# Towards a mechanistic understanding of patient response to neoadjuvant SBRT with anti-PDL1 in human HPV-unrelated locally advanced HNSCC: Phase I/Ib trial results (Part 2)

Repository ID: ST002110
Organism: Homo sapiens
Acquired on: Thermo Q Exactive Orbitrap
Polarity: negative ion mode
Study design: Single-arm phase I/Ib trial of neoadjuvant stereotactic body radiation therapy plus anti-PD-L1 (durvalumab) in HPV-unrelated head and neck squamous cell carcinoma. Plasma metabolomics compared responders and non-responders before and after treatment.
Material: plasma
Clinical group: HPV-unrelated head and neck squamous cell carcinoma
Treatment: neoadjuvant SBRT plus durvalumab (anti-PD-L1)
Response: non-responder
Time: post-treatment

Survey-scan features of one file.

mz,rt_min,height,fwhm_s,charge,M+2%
96.959,0.62,2.1e7,2,-,-
215.067,0.62,1.5e7,1,1,-
166.007,0.62,7.0e6,2,-,-
233.077,0.62,6.6e6,2,1,-
284.033,0.62,5.0e6,2,1,-
132.029,0.62,4.4e6,3,1,-
157.020,0.62,4.3e6,1,-,-
172.997,0.62,3.3e6,2,2,-
605.156,0.62,2.7e6,1,-,-
190.035,0.62,2.4e6,2,-,-
333.022,0.62,2.1e6,2,-,-
112.936,0.62,1.9e6,2,-,-
135.029,0.62,1.9e6,2,-,-
165.008,0.62,1.6e6,2,-,-
352.997,0.62,1.5e6,1,-,-
164.509,0.62,1.5e6,2,-,-
174.040,0.62,1.5e6,1,-,-
111.007,0.62,1.3e6,1,-,-
133.013,0.62,8.5e5,2,-,-
98.954,0.62,7.6e5,2,-,-
173.008,0.62,7.0e5,2,-,-
305.098,0.62,6.7e5,2,-,-
168.005,0.62,6.5e5,2,-,-
268.056,0.62,5.9e5,1,-,-
129.018,0.62,5.1e5,2,-,-
166.509,0.62,5.1e5,2,-,-
290.669,0.62,4.3e5,4,-,-
350.002,0.62,4.2e5,3,-,-
290.100,0.62,4.0e5,3,-,-
183.516,0.62,3.7e5,2,-,-
229.082,0.62,3.3e5,2,-,-
269.009,0.62,3.1e5,1,-,-
313.065,0.63,3.4e7,2,1,2
351.012,0.63,8.9e6,1,1,8
335.035,0.63,1.7e6,1,-,-
627.138,0.63,1.6e6,1,-,-
238.834,0.63,6.8e5,2,-,-
368.984,0.63,4.8e5,1,-,-
418.999,0.63,4.5e5,1,-,-
335.047,0.63,6.5e6,2,-,-
